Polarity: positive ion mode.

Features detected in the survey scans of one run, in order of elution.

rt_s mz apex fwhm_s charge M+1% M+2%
1077 492.718 1.0e1 4 - - -
1077 117.967 9.4e0 4 - - -
1077 283.924 9.1e0 2 - - -
1077 263.868 3.7e1 5 - - -
1077 125.967 1.8e1 6 - - -
1077 566.707 1.3e1 4 - - -
1077 186.422 8.8e0 5 - - -
1078 110.521 3.5e1 15 - - -
1078 260.876 3.3e1 7 - - -
1078 158.000 1.9e1 5 - - -
1078 525.708 1.9e1 6 1 42 -
1078 176.975 1.9e1 4 - - -
1078 180.993 1.7e1 4 - - -
1078 434.709 1.5e1 6 - - -
1078 217.865 1.3e1 3 - - -
1078 136.460 1.2e1 3 - - -
1078 176.970 2.4e1 6 - - -
1078 167.981 8.1e0 8 - - -
1079 184.979 3.3e1 6 - - -
1079 300.896 2.4e1 6 - - -
1079 248.870 1.4e1 6 - - -
1079 103.959 9.1e0 6 - - -
1079 144.986 2.8e1 5 - - -
1079 146.981 2.4e1 7 - - -
1079 406.792 2.3e1 6 - - -
1079 109.020 2.2e1 9 - - -
1079 200.999 2.1e1 7 - - -
1079 102.016 1.4e1 3 - - -
1080 129.958 1.5e1 2 - - -
1080 151.957 1.4e1 4 - - -
1080 380.790 9.1e0 5 - - -
1080 512.829 4.2e1 3 - - -
1080 270.886 2.3e1 3 - - -
1080 152.999 2.2e1 6 - - -
1080 185.922 1.1e1 5 - - -
1080 208.423 8.2e0 4 - - -
1080 367.796 5.1e0 4 - - -
1081 204.975 1.4e1 10 - - -
1081 510.712 1.0e1 5 - - -
1081 124.954 7.1e0 7 - - -
1081 290.911 4.1e0 5 - - -
1081 480.717 3.6e1 9 - - -
1081 494.820 3.6e1 5 - - -
1081 140.962 2.5e1 12 - - -
1081 127.458 2.1e1 9 - - -
1081 117.960 1.2e1 7 - - -
1081 100.930 7.1e0 4 - - -
1082 318.795 3.2e1 5 - - -
1082 238.372 1.4e1 12 - - -
1083 115.968 4.0e1 4 - - -
1083 262.872 1.9e1 6 - - -
1083 143.012 6.1e0 4 - - -
1083 512.832 3.4e1 9 1 29 -
1083 244.873 2.6e1 5 - - -
1083 305.893 2.1e1 4 - - -
1083 330.792 1.0e1 4 - - -
1083 714.592 1.0e1 3 - - -
1083 375.800 9.1e0 2 - - -
1084 299.910 2.7e1 4 - - -
1084 126.959 1.7e1 4 - - -
1084 270.889 1.5e1 3 - - -
1084 316.806 9.1e0 3 - - -
1084 102.508 7.1e0 5 - - -
1084 109.025 1.6e1 4 - - -
1085 244.867 2.7e1 2 - - -
1085 180.994 1.4e1 6 - - -
1085 108.962 1.0e1 3 - - -
1085 436.749 5.1e0 4 - - -
1085 131.973 2.4e1 5 - - -
1086 241.891 2.9e1 5 - - -
1086 285.901 1.7e1 5 - - -
1086 414.731 8.1e0 4 - - -
1086 302.910 6.9e0 4 - - -
1086 127.455 1.3e1 5 - - -
1086 412.763 8.1e0 5 - - -
1087 112.020 2.2e1 9 - - -
1087 260.881 2.9e1 5 - - -
1087 478.720 1.3e1 6 - - -
1087 271.902 8.1e0 5 - - -
1088 184.990 2.1e1 7 - - -
1088 129.964 8.1e0 3 - - -
1088 148.971 8.1e0 4 - - -
1088 358.798 6.1e0 3 - - -
1088 361.795 1.9e1 7 - - -
1089 156.973 2.7e1 5 - - -
1089 288.897 2.4e1 4 - - -
1089 303.886 4.3e1 6 - - -
1089 259.885 4.3e1 6 - - -
1089 115.972 3.2e1 5 - - -
1089 140.995 1.5e1 3 - - -
1089 153.956 1.1e1 4 - - -
1089 129.954 1.0e1 4 - - -
1089 146.937 5.1e0 6 - - -
1090 234.952 1.1e1 5 - - -
1090 455.764 1.0e1 5 - - -
1090 218.871 1.1e1 6 - - -
1090 176.973 1.0e1 3 - - -
1090 152.997 9.1e0 3 - - -
1091 112.960 2.8e1 16 - - -
1091 275.890 2.8e1 7 - - -
1091 509.719 1.9e1 5 - - -
1091 161.972 4.1e0 5 - - -
1091 114.695 4.1e0 7 - - -
1092 125.969 6.1e0 6 - - -
1092 286.880 4.1e0 4 - - -
1092 236.944 1.5e1 4 - - -
1092 118.943 1.2e1 4 - - -
1092 151.956 9.6e0 6 - - -
1093 171.987 9.1e0 6 - - -
1093 101.968 6.1e0 5 - - -
1094 115.970 3.0e1 5 - - -
1094 334.787 4.6e0 3 - - -
1094 108.964 8.1e0 6 - - -
1095 193.930 1.5e1 4 - - -
1095 289.888 9.1e0 6 - - -
1095 195.992 6.1e0 4 - - -
1095 208.943 4.1e0 5 - - -
1096 303.889 2.2e1 4 - - -
1096 509.731 1.6e1 2 - - -
1096 453.771 1.6e1 5 - - -
1096 110.517 1.0e1 2 - - -
1096 155.972 8.1e0 2 - - -
1096 217.858 7.5e0 6 - - -
1096 109.023 4.1e0 6 - - -
1096 263.871 3.2e1 5 - - -
1096 131.970 1.4e1 5 - - -
1097 244.871 1.9e1 2 - - -
1097 165.450 5.1e0 5 - - -
1097 230.884 5.6e0 4 - - -
1098 118.941 1.3e1 5 - - -
1099 187.969 1.0e1 5 - - -
1099 131.938 1.1e1 5 - - -
1099 316.799 6.1e0 3 - - -
1099 102.012 5.1e0 5 - - -
1100 158.010 1.5e1 4 - - -
1100 193.928 1.4e1 4 - - -
1100 103.962 4.9e0 4 - - -
1100 512.827 1.3e1 6 - - -
1100 275.892 1.0e1 4 - - -
1100 338.848 9.8e0 10 - - -
1100 105.964 5.1e0 4 - - -
1101 153.949 7.1e0 4 - - -
1102 143.048 3.0e0 5 - - -
1102 100.937 9.1e0 4 - - -
1103 263.866 2.7e1 5 - - -
1103 107.956 1.4e1 3 - - -
1103 130.008 4.1e0 3 - - -
1103 125.967 9.7e0 5 - - -
1103 101.966 7.1e0 6 - - -
1103 261.882 6.1e0 5 - - -
1103 418.748 4.1e0 4 - - -
1104 145.933 4.2e1 6 - - -
1104 161.974 6.1e0 5 - - -
1104 163.098 5.1e0 4 - - -
1104 137.971 4.1e0 5 - - -
1105 160.973 7.1e0 5 - - -
1105 146.980 6.9e0 5 - - -
1105 278.893 5.1e0 5 - - -
1106 414.748 1.1e1 4 - - -
1107 248.863 6.1e0 4 - - -
1107 509.723 5.1e0 3 - - -
1107 118.943 3.1e1 11 - - -
1108 117.936 2.8e1 14 - - -
1108 100.932 1.4e1 10 - - -
1108 453.784 1.2e1 6 - - -
1109 114.067 5.1e0 3 - - -
1110 108.966 4.1e0 3 - - -
1110 117.972 6.0e0 5 - - -
1110 108.957 4.1e0 6 - - -
1112 146.940 2.3e1 9 - - -
1112 126.961 1.0e1 5 - - -
1113 159.970 3.0e1 13 - - -
1113 143.963 3.9e1 15 - - -
1113 131.935 6.1e0 6 - - -
1115 112.961 9.1e0 5 - - -
1115 117.936 3.1e1 10 - - -
1116 126.955 8.1e0 3 - - -
1116 101.964 6.1e0 3 - - -
1116 407.761 4.3e0 4 - - -
1117 139.965 3.3e1 6 - - -
1117 246.866 2.9e1 4 - - -
1118 103.959 4.1e0 3 - - -
1119 100.933 1.3e1 5 - - -
1119 236.944 7.3e0 4 - - -
1119 114.080 4.1e0 4 - - -
1119 420.763 3.0e0 6 - - -
1120 135.945 2.3e1 13 - - -
1120 303.893 1.2e1 5 - - -
1121 107.953 1.8e1 21 - - -
1121 163.940 1.4e1 8 - - -
1122 114.969 1.7e1 5 - - -
1122 408.792 2.1e1 5 - - -
1123 186.959 3.8e1 17 - - -
1123 156.965 8.1e0 3 - - -
1123 139.021 4.1e0 6 - - -
1123 142.768 4.1e0 4 - - -
1123 184.985 1.2e1 3 - - -
1124 102.015 6.1e0 3 - - -
1125 139.969 2.8e1 6 - - -
1125 160.964 4.1e0 5 - - -
1125 146.941 2.2e1 6 - - -
1126 103.966 3.0e0 5 - - -
1126 408.782 1.5e1 5 - - -
1127 182.984 2.2e1 7 - - -
1127 144.992 3.0e0 4 - - -
1127 154.966 1.4e1 6 - - -
1127 114.963 1.2e1 5 - - -
1127 262.863 1.1e1 8 - - -
1127 140.999 7.1e0 5 - - -
1128 143.960 4.2e1 9 - - -
1128 146.935 2.1e1 9 - - -
1128 241.892 1.0e1 11 - - -
1129 115.978 6.1e0 4 - - -
1130 142.963 3.3e1 10 - - -
1131 156.965 8.9e0 4 - - -
1131 179.076 4.1e0 5 - - -
1131 143.962 3.8e1 10 - - -
1131 100.934 1.4e1 10 - - -
1131 193.923 9.1e0 3 - - -
1132 149.952 5.1e0 5 - - -
1132 195.911 1.1e1 3 - - -
1132 235.883 7.1e0 4 - - -
1135 106.994 7.1e0 2 - - -
1136 125.970 4.1e0 7 - - -
1136 128.954 4.4e1 15 - - -
1136 117.935 3.6e1 23 - - -
1136 163.943 1.6e1 14 - - -
1136 158.001 6.9e0 3 - - -
1137 142.962 2.5e1 10 - - -
1137 149.047 7.7e0 4 - - -
1137 157.962 5.7e0 5 - - -
1137 128.035 4.1e0 5 - - -
1138 264.888 4.1e0 5 - - -
1139 146.941 2.0e1 6 - - -
1139 223.066 6.1e0 3 - - -
1139 105.941 3.0e0 6 - - -
1140 159.971 1.7e1 4 - - -
1140 408.784 1.3e1 4 - - -
1140 195.910 9.1e0 5 - - -
1142 112.960 8.0e0 3 - - -
1142 287.873 5.1e0 4 - - -
1143 139.961 1.8e1 3 - - -
1144 159.967 1.5e1 7 - - -
1144 111.966 4.1e0 4 - - -
1145 114.970 1.1e1 5 - - -
1145 112.957 7.1e0 3 - - -
1145 156.961 1.1e1 5 - - -
1145 111.966 4.1e0 4 - - -
1146 100.937 1.3e1 4 - - -
1147 241.891 1.3e1 5 - - -
1148 182.974 1.5e1 5 - - -
1148 102.089 3.0e0 6 - - -
1149 135.946 3.8e1 24 - - -
1149 184.985 9.1e0 8 - - -
1149 149.952 5.2e0 6 - - -
1149 111.972 4.1e0 3 - - -
1150 143.959 3.7e1 20 - - -
1150 107.952 1.9e1 11 - - -
1150 126.956 5.1e0 4 - - -
1151 130.968 4.2e1 22 - - -
1151 142.968 1.7e1 5 - - -
1152 163.097 9.1e0 3 - - -
1153 118.942 3.6e1 7 - - -
1153 186.960 3.2e1 10 - - -
1153 223.077 9.1e0 5 - - -
1154 128.953 4.2e1 9 - - -
1154 146.936 1.7e1 6 - - -
1155 235.874 7.1e0 4 - - -
1156 156.967 6.1e0 5 - - -
1156 281.051 6.1e0 5 - - -
1157 117.938 3.6e1 7 - - -
1157 142.962 1.8e1 6 - - -
1157 100.932 9.5e0 5 - - -
1157 149.956 4.1e0 7 - - -
1158 182.990 1.1e1 4 - - -
1159 139.964 1.8e1 7 - - -
1159 114.974 1.4e1 5 - - -
1159 258.889 1.6e1 4 - - -
1159 140.957 4.1e0 5 - - -
1161 186.960 3.0e1 5 - - -
1161 159.970 1.6e1 5 - - -
1161 304.893 4.1e0 4 - - -
1162 106.995 5.1e0 3 - - -
1162 139.023 4.1e0 4 - - -
1162 131.930 4.1e0 3 - - -
1162 176.972 3.0e0 4 - - -
1164 143.960 2.3e1 7 - - -
1164 100.930 1.1e1 8 - - -
1164 154.971 7.1e0 6 - - -
1165 186.956 3.2e1 5 - - -
1165 101.972 4.1e0 4 - - -
1166 193.922 4.1e0 4 - - -
1167 140.997 7.7e0 3 - - -
1167 102.020 4.1e0 5 - - -
